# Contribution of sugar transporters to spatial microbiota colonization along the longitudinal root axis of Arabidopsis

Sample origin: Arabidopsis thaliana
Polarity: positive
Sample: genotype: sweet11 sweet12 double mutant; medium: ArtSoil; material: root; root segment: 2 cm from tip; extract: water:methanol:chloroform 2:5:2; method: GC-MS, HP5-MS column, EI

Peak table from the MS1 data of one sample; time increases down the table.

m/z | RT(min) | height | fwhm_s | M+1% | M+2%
160.0 | 13.26 | 2.2e3 | 3 | - | -
159.0 | 13.26 | 2.1e3 | 2 | - | -
201.0 | 13.26 | 1.9e3 | 4 | - | -
215.0 | 13.26 | 1.9e3 | 2 | - | -
170.0 | 13.26 | 1.9e3 | 3 | - | -
171.0 | 13.26 | 4.8e3 | 2 | - | -
200.0 | 13.26 | 2.3e3 | 3 | - | -
81.0 | 13.26 | 1.9e3 | 3 | - | -
186.1 | 13.27 | 9.7e3 | 2 | - | -
175.0 | 13.27 | 5.3e3 | 3 | - | -
187.0 | 13.27 | 2.3e3 | 3 | - | -
214.1 | 13.27 | 2.0e3 | 3 | - | -
174.1 | 13.28 | 1.8e4 | 2 | - | -
176.1 | 13.28 | 2.0e3 | 2 | - | -
257.1 | 13.30 | 6.8e3 | 2 | - | -
188.1 | 13.30 | 5.2e3 | 2 | - | -
258.1 | 13.30 | 2.3e3 | 2 | - | -
271.2 | 13.37 | 2.4e3 | 2 | - | -
295.1 | 13.38 | 3.8e3 | 2 | 26 | 11
205.1 | 13.42 | 7.0e3 | 2 | 22 | -
217.0 | 13.42 | 6.2e3 | 3 | - | -
394.1 | 13.42 | 2.2e3 | 2 | - | -
88.0 | 13.42 | 2.0e3 | 3 | - | -
116.0 | 13.43 | 1.3e4 | 2 | - | -
161.1 | 13.43 | 5.5e3 | 2 | - | -
101.0 | 13.43 | 4.6e3 | 3 | - | -
87.0 | 13.43 | 2.7e3 | 3 | - | -
259.1 | 13.49 | 9.8e3 | 2 | 26 | -
349.2 | 13.49 | 7.4e3 | 2 | 31 | 17
231.1 | 13.49 | 6.0e3 | 4 | - | -
100.0 | 13.51 | 1.2e4 | 2 | - | -
186.1 | 13.51 | 7.6e3 | 2 | - | -
187.0 | 13.51 | 2.4e3 | 3 | - | -
319.1 | 13.52 | 1.1e4 | 2 | 33 | 16
307.1 | 13.52 | 1.0e4 | 2 | 33 | 17
189.0 | 13.52 | 9.5e3 | 2 | - | -
293.1 | 13.52 | 8.0e3 | 2 | - | -
294.1 | 13.52 | 3.7e3 | 2 | 21 | 8
306.1 | 13.52 | 3.3e3 | 2 | - | -
277.1 | 13.52 | 3.0e3 | 2 | - | -
322.1 | 13.52 | 2.7e3 | 2 | 34 | 24
190.0 | 13.52 | 2.4e3 | 3 | - | -
430.2 | 13.52 | 1.9e3 | 2 | 42 | 22
394.2 | 13.52 | 1.3e4 | 2 | 40 | 21
117.0 | 13.52 | 1.2e4 | 3 | - | -
221.1 | 13.52 | 6.5e3 | 3 | 26 | 19
305.1 | 13.52 | 4.5e3 | 2 | - | -
511.3 | 13.52 | 3.1e3 | 2 | 47 | -
421.1 | 13.52 | 2.0e3 | 2 | - | -
393.2 | 13.52 | 4.4e3 | 2 | - | -
256.0 | 13.53 | 5.4e3 | 2 | - | -
328.1 | 13.53 | 4.2e3 | 1 | - | -
341.1 | 13.53 | 3.9e3 | 3 | - | -
241.0 | 13.53 | 3.5e3 | 2 | - | -
314.1 | 13.53 | 3.0e3 | 2 | - | -
192.9 | 13.53 | 2.5e3 | 2 | - | -
315.1 | 13.53 | 1.4e4 | 1 | 32 | -
101.0 | 13.53 | 1.2e4 | 3 | - | -
445.2 | 13.53 | 1.1e4 | 1 | 34 | 21
370.1 | 13.53 | 8.9e3 | 2 | 32 | 17
211.0 | 13.53 | 7.8e3 | 2 | - | -
387.1 | 13.53 | 6.0e3 | 1 | 39 | -
373.1 | 13.53 | 3.9e3 | 1 | 34 | 14
285.0 | 13.53 | 2.6e3 | 2 | 27 | -
389.1 | 13.53 | 2.5e3 | 2 | 35 | 16
225.0 | 13.53 | 2.4e3 | 2 | - | -
342.0 | 13.53 | 1.9e3 | 2 | - | -
102.0 | 13.55 | 3.6e3 | 5 | - | -
130.0 | 13.56 | 1.3e4 | 3 | - | -
84.0 | 13.56 | 6.8e3 | 2 | - | -
140.0 | 13.56 | 6.6e3 | 2 | - | -
154.1 | 13.56 | 5.9e3 | 2 | - | -
112.0 | 13.56 | 5.1e3 | 2 | - | -
86.0 | 13.56 | 3.7e3 | 2 | - | -
202.1 | 13.56 | 3.1e3 | 2 | - | -
70.0 | 13.56 | 2.8e3 | 3 | - | -
213.0 | 13.56 | 2.5e3 | 3 | - | -
139.0 | 13.56 | 1.8e4 | 2 | - | -
114.1 | 13.56 | 1.8e4 | 2 | - | -
204.1 | 13.56 | 1.7e4 | 2 | - | -
301.1 | 13.56 | 1.5e4 | 3 | - | -
230.1 | 13.56 | 1.5e4 | 2 | - | -
129.1 | 13.56 | 1.4e4 | 7 | - | -
115.0 | 13.56 | 1.3e4 | 2 | - | -
273.1 | 13.56 | 1.3e4 | 2 | 27 | 13
116.1 | 13.56 | 1.3e4 | 2 | - | -
142.1 | 13.56 | 1.3e4 | 2 | - | -
362.2 | 13.56 | 1.2e4 | 2 | 32 | 17
188.1 | 13.56 | 1.1e4 | 2 | - | -
132.0 | 13.56 | 1.0e4 | 2 | - | -
228.1 | 13.56 | 9.0e3 | 2 | - | -
216.1 | 13.56 | 8.2e3 | 2 | - | -
146.1 | 13.56 | 7.9e3 | 3 | - | -
83.1 | 13.56 | 7.4e3 | 2 | - | -
244.1 | 13.56 | 7.2e3 | 2 | - | -
113.0 | 13.56 | 5.9e3 | 3 | - | -
302.1 | 13.56 | 5.6e3 | 2 | - | -
173.1 | 13.56 | 5.2e3 | 2 | - | -
172.0 | 13.56 | 4.7e3 | 2 | - | -
144.0 | 13.56 | 4.5e3 | 2 | - | -
61.0 | 13.56 | 3.8e3 | 3 | - | -
174.0 | 13.56 | 3.5e3 | 2 | - | -
118.0 | 13.56 | 3.0e3 | 3 | - | -
98.0 | 13.56 | 2.9e3 | 2 | - | -
85.0 | 13.56 | 2.9e3 | 3 | - | -
153.0 | 13.56 | 2.6e3 | 2 | - | -
167.0 | 13.56 | 2.6e3 | 2 | - | -
183.1 | 13.56 | 2.5e3 | 2 | - | -
200.0 | 13.56 | 2.1e3 | 2 | - | -
71.0 | 13.56 | 2.1e3 | 5 | - | -
66.9 | 13.56 | 1.9e3 | 13 | - | -
344.2 | 13.56 | 9.0e3 | 2 | 38 | -
72.1 | 13.56 | 8.8e3 | 3 | - | -
272.1 | 13.56 | 6.9e3 | 2 | - | -
291.1 | 13.56 | 6.3e3 | 2 | - | -
258.1 | 13.56 | 6.2e3 | 2 | - | -
105.0 | 13.56 | 4.6e3 | 3 | - | -
99.0 | 13.56 | 2.8e3 | 5 | - | -
303.1 | 13.56 | 2.7e3 | 2 | - | -
141.0 | 13.56 | 2.4e3 | 3 | - | -
392.1 | 13.56 | 2.4e3 | 3 | - | -
90.0 | 13.56 | 2.2e3 | 3 | - | -
214.0 | 13.56 | 2.2e3 | 2 | - | -
329.1 | 13.56 | 2.2e3 | 3 | - | -
257.1 | 13.57 | 1.4e4 | 2 | - | -
143.0 | 13.57 | 4.5e3 | 3 | - | -
91.0 | 13.57 | 3.6e3 | 3 | - | -
151.0 | 13.57 | 1.9e3 | 5 | - | -
137.0 | 13.57 | 1.9e3 | 2 | - | -
271.1 | 13.57 | 1.9e3 | 2 | - | -
150.0 | 13.57 | 3.6e3 | 4 | - | -
135.0 | 13.57 | 3.1e3 | 5 | - | -
119.0 | 13.57 | 3.0e3 | 5 | - | -
169.0 | 13.57 | 5.3e3 | 2 | - | -
317.1 | 13.57 | 2.7e3 | 2 | - | -
318.1 | 13.57 | 2.1e3 | 2 | - | -
81.0 | 13.57 | 1.9e3 | 4 | - | -
450.2 | 13.58 | 1.8e4 | 2 | 44 | 24
191.1 | 13.58 | 1.3e4 | 2 | 24 | -
305.1 | 13.58 | 1.2e4 | 2 | 32 | -
163.0 | 13.58 | 2.8e3 | 5 | - | -
215.1 | 13.58 | 2.2e3 | 3 | - | -
331.1 | 13.58 | 5.3e3 | 2 | 37 | -
254.0 | 13.58 | 3.0e3 | 2 | - | -
255.0 | 13.58 | 2.5e3 | 3 | - | -
253.0 | 13.58 | 9.6e3 | 2 | - | -
346.1 | 13.59 | 3.2e3 | 3 | - | -
309.1 | 13.59 | 2.8e3 | 2 | 27 | 17
292.1 | 13.62 | 1.8e4 | 2 | 31 | 16
307.1 | 13.62 | 3.3e3 | 4 | 33 | -
277.1 | 13.62 | 2.1e3 | 3 | - | -
333.1 | 13.63 | 3.7e3 | 2 | 33 | -
146.1 | 13.63 | 3.7e3 | 2 | - | -
152.0 | 13.65 | 3.8e3 | 2 | - | -
201.1 | 13.68 | 4.0e3 | 2 | - | -
140.0 | 13.68 | 1.9e3 | 2 | - | -
295.1 | 13.69 | 1.6e4 | 1 | 29 | 12
317.1 | 13.69 | 6.3e3 | 2 | 27 | 14
221.0 | 13.69 | 5.9e3 | 2 | 21 | -
247.1 | 13.69 | 4.4e3 | 3 | - | -
251.1 | 13.69 | 3.2e3 | 2 | - | -
97.0 | 13.69 | 2.6e3 | 4 | - | -
257.1 | 13.69 | 1.3e4 | 2 | 24 | 20
189.0 | 13.69 | 3.9e3 | 3 | - | -
333.1 | 13.69 | 2.4e3 | 3 | - | -
359.2 | 13.69 | 2.0e3 | 2 | - | -
188.0 | 13.69 | 1.0e4 | 2 | - | -
220.1 | 13.69 | 2.4e3 | 2 | - | -
356.1 | 13.70 | 2.4e3 | 1 | - | -
299.0 | 13.70 | 3.3e3 | 3 | 27 | -
174.0 | 13.74 | 2.3e3 | 3 | - | -
276.1 | 13.74 | 1.9e3 | 2 | - | -
292.1 | 13.75 | 1.1e4 | 2 | - | -
293.1 | 13.75 | 3.8e3 | 2 | - | -
305.1 | 13.75 | 2.5e3 | 2 | - | -
307.1 | 13.75 | 2.5e3 | 3 | - | -
294.1 | 13.75 | 2.0e3 | 2 | - | -
204.1 | 13.80 | 4.0e3 | 2 | - | -
118.0 | 13.80 | 6.4e3 | 2 | - | -
280.1 | 13.80 | 4.4e3 | 2 | - | -
309.1 | 13.80 | 3.8e3 | 2 | 28 | 17
91.1 | 13.82 | 1.2e4 | 2 | - | -
65.0 | 13.82 | 6.6e3 | 3 | - | -
93.0 | 13.82 | 1.1e4 | 2 | - | -
119.0 | 13.82 | 5.4e3 | 3 | - | -
94.0 | 13.83 | 6.6e3 | 2 | - | -
107.0 | 13.83 | 6.4e3 | 3 | - | -
92.0 | 13.83 | 2.6e3 | 2 | - | -
116.0 | 13.84 | 4.0e3 | 3 | - | -
307.1 | 13.84 | 2.9e3 | 2 | 31 | -
216.0 | 13.84 | 1.9e3 | 3 | - | -
133.0 | 13.84 | 1.2e4 | 5 | - | -
128.1 | 13.84 | 9.7e3 | 2 | - | -
129.0 | 13.84 | 4.6e3 | 4 | - | -
219.1 | 13.84 | 2.9e3 | 3 | - | -
82.0 | 13.84 | 2.5e3 | 2 | - | -
334.2 | 13.85 | 1.7e4 | 2 | 31 | 17
244.1 | 13.85 | 9.4e3 | 2 | - | -
276.1 | 13.85 | 7.5e3 | 3 | 30 | 13
258.1 | 13.85 | 6.1e3 | 2 | 24 | 20
